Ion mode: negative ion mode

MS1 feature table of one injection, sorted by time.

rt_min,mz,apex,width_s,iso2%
4.88,101.036,7.1e4,73,-
4.88,174.041,5.4e4,6,-
4.88,259.010,4.8e4,34,-
4.88,260.067,4.5e4,9,-
4.88,181.051,4.3e4,18,-
4.88,239.060,3.5e4,12,-
4.90,347.063,3.7e4,25,-
4.91,368.056,1.3e5,30,-
4.91,453.071,4.8e4,12,-
4.91,443.081,4.1e4,6,-
4.93,653.102,1.5e5,45,7
4.93,376.070,1.3e5,35,-
4.93,204.052,5.8e4,28,-
4.96,125.025,4.2e4,51,-
4.96,877.225,4.1e4,6,-
4.96,412.088,3.7e4,42,-
4.98,428.069,5.9e4,45,-
4.98,652.105,4.2e4,36,-
4.98,266.067,9.3e4,52,-
4.98,129.014,7.1e4,19,-
4.98,840.160,6.7e4,51,-
4.98,191.011,5.0e4,8,-
4.98,84.046,5.0e4,36,-
4.98,100.041,3.9e4,19,-
5.03,98.025,1.9e5,115,-
5.03,902.179,5.7e4,20,-
5.03,185.082,3.6e4,14,-
5.06,146.046,2.7e5,73,-
5.06,245.078,4.9e4,28,-
5.06,143.035,4.7e4,64,-
5.06,112.999,3.9e4,8,-
5.06,215.057,3.5e4,11,-
5.08,171.078,2.6e5,26,-
5.08,294.994,2.4e5,95,-
5.08,372.972,2.3e5,51,-
5.08,319.049,1.9e5,46,-
5.08,344.032,1.6e5,50,-
5.08,347.043,1.6e5,16,-
5.08,291.053,1.5e5,33,-
5.08,129.014,6.9e4,9,-
5.08,191.011,6.7e4,15,-
5.08,238.979,6.2e4,4,-
5.08,129.024,6.1e4,15,-
5.08,173.027,6.0e4,25,-
5.08,371.975,5.7e4,47,-
5.08,171.067,4.7e4,30,-
5.08,305.033,4.6e4,44,-
5.08,109.041,4.3e4,27,-
5.08,318.052,4.1e4,15,-
5.08,466.102,3.9e4,29,-
5.08,157.015,3.9e4,17,-
5.10,272.042,5.2e4,27,-
5.11,551.106,8.6e4,28,-
5.11,129.024,7.9e4,11,-
5.11,346.048,3.7e4,17,-
5.11,190.950,3.6e4,9,-
5.11,249.150,3.5e4,5,-
5.13,236.005,1.2e5,23,-
5.13,855.172,4.9e4,32,-
5.13,842.160,4.6e4,33,-
5.16,127.999,3.9e4,20,-
5.16,189.052,3.8e4,17,-
5.18,129.015,7.6e4,15,-
5.18,199.025,4.6e4,28,-
5.18,103.999,4.5e4,67,-
5.18,145.051,3.8e4,6,-
5.21,136.101,1.2e5,58,-
5.21,145.010,6.6e4,25,-
5.21,116.035,6.0e4,56,-
5.21,105.936,3.8e4,18,-
5.23,407.065,3.3e5,4,-
5.23,114.020,2.0e5,93,-
5.23,406.067,8.2e4,4,-
5.23,182.991,5.7e4,11,-
5.23,103.040,5.6e4,58,-
5.23,335.080,5.1e4,10,-
5.26,100.986,7.1e4,69,-
5.26,576.077,4.2e4,45,-
5.26,131.085,3.6e4,12,-
5.26,83.025,3.6e4,24,-
5.28,447.096,8.1e4,58,-
5.28,191.011,7.0e4,6,-
5.28,112.040,3.8e4,23,-
5.31,318.065,8.7e4,27,-
5.31,129.015,7.9e4,15,-
5.33,376.070,1.5e5,3,-
5.33,350.042,7.7e4,6,-
5.33,129.024,7.7e4,8,-
5.33,191.029,6.5e4,8,-
5.33,205.160,5.0e4,63,-
5.33,96.009,4.8e4,17,-
5.33,388.070,4.6e4,33,-
5.33,406.067,4.2e4,5,-
5.33,375.074,4.2e4,9,-
5.33,145.051,4.1e4,18,-
5.33,116.935,4.1e4,20,-
5.33,333.063,3.5e4,3,-
5.33,220.179,3.5e4,12,-
5.36,185.082,3.8e4,21,-
5.36,129.039,3.7e4,27,-
5.36,217.036,3.7e4,12,-
5.36,709.073,3.6e4,15,-
5.36,176.028,3.4e4,14,-
5.38,104.036,4.3e4,17,-
5.41,161.046,5.4e4,32,-
5.41,199.025,3.9e4,8,-
5.41,167.058,3.4e4,8,-
5.43,220.047,2.2e5,89,-
5.43,172.958,5.5e4,33,-
5.43,142.051,5.3e4,54,-
5.43,157.051,5.3e4,36,-
5.46,160.025,6.3e4,45,-
5.46,122.025,3.4e4,27,-
5.51,129.014,9.5e4,14,-
5.51,191.011,9.4e4,21,-
5.51,145.010,6.9e4,18,-
5.51,407.047,6.7e4,66,-
5.51,683.115,4.3e4,56,-
5.51,451.000,3.6e4,5,-
5.51,145.034,3.6e4,9,-
5.51,140.036,3.5e4,11,-
5.51,215.057,3.4e4,8,-
5.53,128.981,6.8e4,36,-
5.53,179.057,4.3e4,14,-
5.53,713.124,3.7e4,8,-
5.53,231.051,3.4e4,17,-
5.56,361.023,1.3e5,60,-
5.56,378.037,1.3e5,61,-
5.56,378.049,1.3e5,54,-
5.56,479.069,1.0e5,57,-
5.56,294.983,8.1e4,3,-
5.56,433.080,7.0e4,30,-
5.56,191.089,6.2e4,36,-
5.56,132.930,4.4e4,21,-
5.56,109.041,4.1e4,9,-
5.56,213.186,4.0e4,32,-
5.58,87.009,4.4e5,23,-
5.58,137.025,4.0e4,23,-
5.61,111.020,1.2e5,46,-
5.61,126.020,6.7e4,109,-
5.63,244.047,9.0e4,30,-
5.63,130.993,6.6e4,66,-
5.63,293.997,6.3e4,92,-
5.63,185.119,3.5e4,7,-
5.65,360.026,4.5e4,42,-
5.66,191.029,1.1e5,15,-
5.66,171.041,7.4e4,19,-
5.66,86.025,5.9e4,81,-
5.66,483.100,3.4e4,21,-
5.68,129.015,1.3e5,21,-
5.68,435.040,9.5e4,49,-
5.68,129.024,9.5e4,12,-
5.68,128.981,9.3e4,9,-
5.68,391.054,7.5e4,30,-
5.68,185.155,5.9e4,29,-
5.68,173.027,4.6e4,29,-
5.68,175.014,4.2e4,6,-
5.71,129.014,1.4e5,12,-
5.71,125.036,3.8e4,6,-
5.73,423.060,1.8e5,77,-
5.73,461.075,1.2e5,31,-
5.73,129.059,9.4e4,16,-
5.73,191.091,8.7e4,9,-
5.73,439.055,5.5e4,36,-
5.73,403.034,5.2e4,19,-
5.73,163.018,4.9e4,18,-
5.73,323.043,4.8e4,37,-
5.73,231.051,4.3e4,9,-
5.76,171.030,1.0e5,55,-
5.76,160.062,8.4e4,78,-
5.76,232.047,6.0e4,12,-
5.76,130.051,5.5e4,6,-
5.76,131.085,4.9e4,13,-
5.76,261.006,4.1e4,4,-
5.76,358.016,3.8e4,12,-
5.78,88.988,1.9e5,19,-
5.78,112.004,4.8e4,9,-
5.78,227.020,4.6e4,4,-
5.80,417.030,1.1e5,45,-
5.81,88.004,1.6e5,119,-
5.81,194.992,6.5e4,15,-
5.81,391.054,6.4e4,4,-
5.81,410.059,4.6e4,6,-
5.81,97.030,4.5e4,9,-
5.81,422.075,3.8e4,4,-
5.81,389.065,3.8e4,6,-
5.81,453.070,3.5e4,6,-
5.81,393.073,3.4e4,3,-
5.83,261.062,1.8e5,45,-
5.83,406.044,2.6e5,88,-
5.83,159.030,1.6e5,28,-
5.83,150.049,8.4e4,34,-
5.83,191.008,8.1e4,10,-
5.83,380.037,6.9e4,67,-
5.83,179.020,6.5e4,13,-
5.83,333.063,4.2e4,4,-
5.86,191.011,2.3e5,16,-
5.86,141.019,1.8e5,15,-
5.86,412.074,1.1e5,43,-
5.86,291.036,5.8e4,15,-
